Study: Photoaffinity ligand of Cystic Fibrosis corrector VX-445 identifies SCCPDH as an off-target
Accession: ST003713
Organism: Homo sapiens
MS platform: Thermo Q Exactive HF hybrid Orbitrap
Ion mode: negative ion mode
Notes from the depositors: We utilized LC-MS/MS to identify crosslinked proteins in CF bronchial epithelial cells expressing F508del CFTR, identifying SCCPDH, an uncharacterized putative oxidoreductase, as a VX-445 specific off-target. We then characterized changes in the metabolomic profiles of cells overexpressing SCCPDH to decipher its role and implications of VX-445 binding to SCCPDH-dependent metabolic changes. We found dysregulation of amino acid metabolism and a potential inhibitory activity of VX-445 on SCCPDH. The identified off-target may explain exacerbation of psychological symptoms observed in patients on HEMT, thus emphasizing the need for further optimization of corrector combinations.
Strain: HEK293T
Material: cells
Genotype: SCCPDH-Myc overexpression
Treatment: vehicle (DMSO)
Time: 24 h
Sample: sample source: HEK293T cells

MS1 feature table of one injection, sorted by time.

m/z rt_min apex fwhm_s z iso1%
353.004 2.65 3.0e4 14 - -
370.995 2.65 2.5e4 8 - -
491.016 2.65 2.3e4 6 - -
525.018 2.65 2.3e4 3 - -
217.011 2.65 2.1e4 3 - -
222.764 2.65 6.7e4 9 - -
308.998 2.65 6.2e4 33 - -
418.996 2.65 2.8e4 2 - -
563.016 2.65 2.7e4 4 - -
212.997 2.65 2.6e4 5 - -
585.019 2.65 2.2e4 3 - -
356.999 2.66 4.1e4 42 - -
189.040 2.66 3.2e4 6 - -
473.004 2.66 3.0e4 15 - -
411.009 2.66 2.6e4 20 - -
468.993 2.66 2.3e4 3 - -
391.001 2.66 4.7e4 5 - -
371.015 2.66 3.1e4 22 - -
240.990 2.66 2.4e4 22 - -
607.023 2.66 2.3e4 3 - -
278.990 2.66 2.2e4 2 - -
605.027 2.66 2.1e4 15 - -
106.040 2.66 6.7e4 2 - -
557.025 2.66 2.5e4 16 - -
459.010 2.66 2.4e4 12 - -
85.029 2.67 1.5e5 5 - -
326.989 2.67 2.7e4 4 - -
529.030 2.67 2.6e4 7 - -
399.026 2.67 2.5e4 5 - -
434.991 2.67 2.2e4 4 - -
449.023 2.67 3.0e4 9 - -
535.022 2.67 2.1e4 4 - -
320.998 2.68 3.4e4 32 - -
363.009 2.68 2.3e4 2 - -
543.046 2.68 2.2e4 3 - -
111.008 2.69 1.0e5 5 - -
367.003 2.69 3.7e4 12 - -
220.766 2.69 3.6e4 5 - -
531.009 2.69 2.7e4 16 - -
169.008 2.69 2.5e4 1 - -
194.988 2.69 3.7e4 16 - -
384.994 2.69 2.6e4 19 - -
380.999 2.69 2.1e4 1 - -
91.029 2.69 1.5e5 2 - -
861.552 2.69 1.2e5 12 1 51
83.025 2.69 2.4e4 3 - -
525.019 2.69 2.3e4 13 - -
559.021 2.69 2.2e4 9 - -
525.000 2.69 2.2e4 2 - -
207.005 2.69 2.2e4 14 - -
289.012 2.70 3.3e4 4 - -
459.027 2.70 2.4e4 6 - -
287.012 2.70 2.4e4 12 - -
262.995 2.70 2.1e4 2 - -
889.583 2.70 3.6e4 10 - -
834.524 2.71 2.2e4 11 - -
489.000 2.71 2.1e4 17 - -
248.999 2.71 2.6e4 10 - -
164.996 2.72 2.8e4 16 - -
537.017 2.72 2.8e4 12 - -
447.009 2.72 2.2e4 22 - -
230.988 2.72 2.1e4 3 - -
284.997 2.73 2.7e4 13 - -
495.009 2.73 2.2e4 16 - -
206.789 2.73 2.6e4 8 - -
440.998 2.73 2.5e4 13 - -
430.996 2.73 2.5e4 3 - -
890.586 2.73 2.3e4 10 - -
828.564 2.73 2.2e4 13 - -
245.002 2.73 2.1e4 12 - -
180.812 2.74 2.2e4 11 - -
361.011 2.74 2.1e4 4 - -
836.540 2.74 7.0e4 13 - -
349.013 2.74 3.6e4 13 - -
403.021 2.74 2.6e4 18 - -
509.024 2.74 2.2e4 18 - -
322.993 2.74 2.2e4 3 - -
268.985 2.75 2.8e4 12 - -
475.021 2.75 2.4e4 7 - -
218.988 2.75 3.7e4 6 - -
367.020 2.75 2.5e4 19 - -
171.007 2.75 2.3e4 14 - -
178.815 2.76 6.5e4 13 - -
285.000 2.76 3.4e4 24 - -
485.024 2.76 2.4e4 26 - -
521.006 2.76 2.3e4 10 - -
541.013 2.76 2.1e4 14 - -
189.057 2.76 2.2e5 2 - -
230.988 2.76 2.5e4 1 - -
849.551 2.76 2.2e4 11 - -
835.536 2.76 1.4e5 11 - -
204.791 2.76 2.5e4 7 - -
187.048 2.76 2.3e4 2 - -
597.019 2.76 2.2e4 20 - -
272.997 2.76 2.2e4 4 - -
365.024 2.77 2.6e4 15 - -
425.025 2.77 2.2e4 12 - -
445.031 2.78 3.2e4 6 - -
511.022 2.78 2.2e4 22 - -
395.034 2.78 2.2e4 6 - -
88.040 2.78 2.2e5 4 - -
106.040 2.78 1.9e5 1 - -
499.003 2.78 2.7e4 15 - -
559.041 2.78 2.1e4 13 - -
499.021 2.79 2.3e4 25 - -
242.064 2.79 3.4e4 6 - -
131.053 2.80 4.1e4 6 - -
466.997 2.80 2.5e4 18 - -
140.985 2.80 4.0e4 11 - -
807.504 2.80 2.6e4 16 - -
188.061 2.80 9.3e4 9 - -
106.041 2.80 8.5e4 1 - -
136.862 2.80 2.8e4 3 - -
453.018 2.80 2.5e4 19 - -
479.016 2.80 2.3e4 11 - -
262.995 2.80 2.2e4 9 - -
863.568 2.81 1.5e5 12 1 54
214.993 2.81 2.7e4 24 - -
837.542 2.81 2.3e4 4 - -
501.019 2.81 2.1e4 20 - -
334.997 2.81 3.1e4 12 - -
493.012 2.81 2.2e4 19 - -
136.862 2.82 3.2e4 1 - -
212.997 2.82 2.6e4 4 - -
533.042 2.82 2.1e4 16 - -
256.985 2.83 2.3e4 28 - -
218.988 2.83 4.0e4 14 - -
136.862 2.83 4.0e4 1 - -
212.997 2.83 2.1e4 4 - -
865.573 2.84 2.4e4 8 - -
224.995 2.86 2.4e4 22 - -
162.838 2.86 1.8e5 5 - -
543.047 2.86 2.1e4 16 - -
106.041 2.87 6.0e4 1 - -
186.922 2.88 2.2e4 16 - -
134.046 2.88 1.9e5 6 - -
313.052 2.89 3.1e4 20 - -
132.867 2.90 1.7e5 7 - -
160.841 2.90 2.3e5 19 - -
162.838 2.90 2.1e5 4 - -
178.920 2.91 6.6e4 30 - -
189.858 2.91 4.2e4 19 - -
187.860 2.92 6.2e4 21 - -
134.046 2.94 2.1e5 11 - -
89.026 2.94 1.3e5 7 - -
164.835 2.94 7.1e4 20 - -
89.040 2.94 2.7e4 9 - -
162.838 2.95 2.2e5 2 - -
155.045 2.97 3.0e4 6 - -
141.867 2.97 2.8e4 18 - -
162.022 2.97 5.5e4 6 - -
301.048 2.97 2.2e4 7 - -
189.033 2.97 1.2e5 6 - -
106.041 2.97 6.4e4 2 - -
162.838 2.99 2.1e5 6 - -
265.083 3.01 7.3e4 5 1 14
180.917 3.01 2.5e4 22 - -
106.041 3.04 1.4e5 1 - -
160.061 3.05 1.2e5 6 - -
135.030 3.05 8.3e4 12 - -
162.838 3.08 1.7e5 39 - -
269.026 3.08 2.3e4 19 - -
146.965 3.08 2.6e4 22 - -
106.040 3.09 1.2e5 1 - -
106.040 3.13 1.5e5 1 - -
279.039 3.13 1.2e5 12 - -
174.001 3.13 4.5e4 23 - -
306.058 3.14 6.1e4 13 1 15
333.094 3.16 1.6e5 12 1 14
243.062 3.16 1.3e5 12 1 11
146.982 3.16 3.8e4 25 - -
289.068 3.18 3.2e4 12 - -
357.055 3.20 3.1e4 13 - -
281.036 3.20 3.9e4 12 - -
356.121 3.21 1.8e5 10 1 15
162.041 3.22 3.1e4 12 - -
157.011 3.22 9.2e4 29 - -
106.041 3.25 1.8e5 1 - -
175.024 3.28 3.1e4 5 - -
199.022 3.28 1.3e5 17 - -
331.078 3.28 5.4e4 6 - -
329.085 3.29 3.6e4 15 - -
304.063 3.30 4.2e4 16 - -
146.965 3.30 2.3e4 3 - -
302.066 3.31 1.2e5 16 - -
230.959 3.31 3.2e4 13 - -
171.946 3.31 4.3e4 61 - -
354.106 3.33 1.1e5 8 - -
227.937 3.33 2.9e4 12 - -
197.006 3.34 1.4e5 10 1 10
112.051 3.34 2.2e4 15 - -
201.088 3.34 4.3e4 6 - -
154.995 3.34 4.3e4 15 - -
146.965 3.35 2.3e4 3 - -
106.040 3.35 1.3e5 1 - -
171.986 3.36 3.1e4 15 - -
144.967 3.36 2.9e4 13 - -
106.041 3.37 9.3e4 1 - -
151.025 3.38 1.4e5 13 - -
200.986 3.39 3.6e4 5 - -
106.041 3.40 1.2e5 1 - -
371.086 3.41 2.6e4 6 - -
261.088 3.41 2.0e5 9 1 5
106.041 3.54 4.2e4 1 - -
75.009 3.55 4.7e4 22 - -
157.036 3.56 1.6e5 12 - -
106.041 3.63 5.5e4 2 - -
146.982 3.64 3.0e4 26 - -
173.045 3.68 7.2e4 7 - -
307.112 3.77 3.5e4 10 1 22
106.040 3.77 6.4e4 1 - -
106.041 3.82 4.7e4 2 - -
224.999 3.84 3.2e4 37 - -
201.038 3.85 1.4e5 27 1 8
157.011 3.85 1.3e5 33 - -
116.034 3.85 2.6e4 6 - -
174.001 3.87 1.0e5 16 - -
194.103 3.88 1.1e5 10 - -
331.002 3.88 2.2e4 24 - -
180.972 3.88 2.9e4 12 - -
129.975 3.89 2.2e4 10 - -
248.960 3.89 2.3e4 9 - -
115.020 3.89 2.2e4 16 - -
187.041 3.89 2.2e4 14 - -
212.998 3.89 2.4e4 6 - -
94.981 3.90 8.7e4 9 - -
348.993 3.90 2.2e4 19 - -
326.903 3.91 2.1e4 10 - -
192.928 3.91 3.4e4 24 - -
146.965 3.92 4.8e4 21 - -
107.025 3.92 4.4e4 20 - -
134.865 3.92 9.0e4 47 - -
136.862 3.92 8.7e4 42 - -
241.010 3.92 6.8e4 18 - -
170.987 3.92 6.3e4 102 - -
146.987 3.92 5.1e4 20 - -
152.996 3.92 4.8e4 24 - -
301.012 3.92 3.3e4 18 - -
208.984 3.92 2.4e4 9 - -
259.001 3.93 7.4e4 20 - -
248.999 3.93 2.3e4 15 - -
94.995 3.93 7.7e4 7 - -
175.024 3.93 3.5e4 4 - -
197.003 3.93 2.4e4 17 - -
146.938 3.94 8.6e4 25 - -
230.988 3.95 2.2e4 14 - -
92.996 3.95 1.4e5 20 - -
337.029 3.96 3.7e4 17 - -
146.923 3.96 3.2e4 19 - -
118.992 3.96 2.1e4 16 - -
174.998 3.96 2.5e4 18 - -
132.990 3.96 2.1e4 19 - -
215.023 3.96 1.1e5 11 - -
369.035 3.96 2.4e4 19 - -
449.023 3.96 2.2e4 18 - -
467.013 3.96 2.2e4 19 - -
190.928 3.97 1.3e5 22 - -
219.068 3.97 3.5e4 8 - -
380.999 3.97 2.1e4 24 - -
223.020 3.98 3.6e4 17 - -
447.027 3.98 3.5e4 19 - -
136.861 3.98 3.2e4 8 - -
191.013 3.98 3.0e4 15 - -
269.005 3.98 2.7e4 16 - -
144.041 3.98 4.7e4 18 - -
255.026 3.98 3.0e4 17 - -
187.047 3.98 2.7e4 16 - -
221.004 3.98 2.4e4 17 - -
139.984 3.99 2.2e5 11 - -
167.055 3.99 9.8e4 9 - -
144.991 3.99 8.1e4 18 - -
209.004 3.99 6.3e4 18 - -
159.007 3.99 3.3e4 14 - -
212.997 3.99 2.6e4 5 - -
461.007 3.99 2.3e4 18 - -
134.864 3.99 1.8e5 43 - -
94.995 3.99 1.0e5 10 - -
176.997 3.99 5.5e4 18 - -
187.941 3.99 4.8e4 16 - -
127.000 3.99 4.0e4 17 - -
145.050 3.99 4.0e4 15 - -
98.907 3.99 3.0e4 14 - -
144.029 3.99 2.7e4 6 - -
133.050 3.99 2.5e4 14 - -
265.010 3.99 2.5e4 23 - -
121.040 3.99 2.2e4 20 - -
134.046 4.00 1.8e5 18 - -
188.092 4.00 3.2e4 7 - -
419.032 4.00 2.9e4 16 - -
330.117 4.00 2.8e4 8 - -
451.039 4.00 2.7e4 17 - -
236.999 4.00 2.6e4 17 - -
141.016 4.00 2.6e4 10 - -
145.007 4.00 2.5e4 15 - -
95.025 4.00 2.3e4 32 - -
213.148 4.00 1.9e5 14 1 13
399.026 4.00 2.2e4 12 - -
135.006 4.00 2.3e4 18 - -
102.056 4.01 2.6e4 4 - -
106.041 4.01 4.8e4 2 - -
231.023 4.01 2.3e4 6 - -
144.102 4.02 5.0e4 7 - -
73.029 4.02 3.5e4 7 - -
254.990 4.02 2.6e4 21 - -
305.023 4.02 4.3e4 18 - -
262.130 4.02 3.7e4 7 - -
214.033 4.03 4.7e4 5 - -
307.002 4.03 2.9e4 25 - -
267.010 4.03 2.2e4 16 - -
235.926 4.03 4.6e4 80 - -
212.997 4.03 2.5e4 2 - -
142.992 4.03 2.7e4 19 - -
208.072 4.04 6.6e4 17 - -
397.030 4.04 2.1e4 16 - -
323.013 4.04 6.9e4 20 - -
128.996 4.04 4.0e4 20 - -
501.036 4.04 2.3e4 18 - -
363.009 4.04 2.1e4 20 - -
413.005 4.05 2.4e4 19 - -
395.014 4.05 2.3e4 18 - -
140.985 4.05 2.6e4 21 - -
258.916 4.05 2.5e4 18 - -
185.003 4.05 2.2e4 19 - -
136.964 4.08 2.3e4 17 - -
102.956 4.08 2.3e4 7 - -
146.965 4.10 6.0e4 6 - -
165.076 4.12 2.6e4 4 - -
212.998 4.12 2.1e4 2 - -
106.040 4.13 6.4e4 1 - -
475.023 4.14 2.4e4 11 - -
106.040 4.16 1.3e5 1 - -
407.036 4.17 5.8e4 9 1 15
361.093 4.17 3.4e4 8 - -
383.075 4.17 2.9e4 9 - -
416.992 4.18 3.4e4 8 - -
189.040 4.18 4.9e4 6 - -
334.057 4.19 1.1e5 8 1 13
271.053 4.19 2.5e4 3 - -
633.101 4.20 5.4e4 7 1 26
385.054 4.20 4.0e4 7 - -
566.116 4.20 3.9e4 7 - -
109.040 4.20 2.2e4 61 - -
837.183 4.21 3.7e4 6 - -
859.165 4.21 2.3e4 6 - -
271.055 4.22 2.2e4 4 - -
565.113 4.22 1.8e5 7 - -
339.049 4.23 2.1e5 9 1 13
815.201 4.23 4.3e4 6 1 33
432.130 4.23 4.9e4 3 - -
542.134 4.23 3.1e4 6 - -
271.070 4.24 2.6e4 8 - -
106.041 4.24 9.7e4 1 - -
160.061 4.25 1.9e5 7 1 6
106.040 4.26 5.5e4 1 - -
187.860 4.26 5.4e4 2 - -
189.857 4.26 3.2e4 2 - -
92.928 4.27 3.4e4 1 - -
315.833 4.27 3.3e4 2 - -
329.020 4.27 8.0e4 3 1 13
317.830 4.27 3.5e4 2 - -
623.072 4.27 3.2e4 3 1 30
125.872 4.28 6.3e4 1 - -
386.979 4.28 2.6e4 4 - -
261.088 4.28 2.4e4 6 - -
94.925 4.28 9.2e4 1 - -
601.090 4.28 4.4e4 4 - -
637.067 4.28 2.2e4 2 - -
207.836 4.29 1.6e5 1 - -
579.108 4.30 2.1e5 4 1 25
215.886 4.30 3.7e4 3 - -
149.045 4.30 2.5e4 7 - -
369.038 4.30 2.3e4 2 - -
196.811 4.30 1.9e5 17 - -
181.837 4.30 1.3e5 2 - -
168.077 4.30 3.2e4 3 - -
179.840 4.31 1.5e5 2 - -
183.834 4.31 4.3e4 2 - -
364.997 4.31 3.0e4 4 - -
366.994 4.31 2.3e4 3 - -
127.869 4.31 1.8e5 3 - -
209.833 4.31 1.2e5 3 - -
203.798 4.31 7.1e4 5 - -
213.889 4.31 5.6e4 3 - -
163.846 4.31 4.9e4 3 - -
129.866 4.31 3.1e4 2 - -
578.110 4.31 2.4e4 3 - -
119.907 4.31 2.2e4 3 - -
203.844 4.31 2.2e4 7 - -
249.019 4.31 2.2e4 4 - -
123.877 4.31 2.1e4 5 - -
215.868 4.31 4.3e4 4 - -
280.070 4.31 3.5e4 3 - -
217.865 4.31 2.9e4 3 - -
278.073 4.31 2.8e4 4 - -
267.073 4.32 7.6e4 12 - -
160.837 4.32 4.3e4 3 - -
161.849 4.32 3.4e4 3 - -
199.799 4.32 3.4e4 4 - -
256.994 4.32 2.4e4 4 - -
270.065 4.32 1.9e5 12 1 15
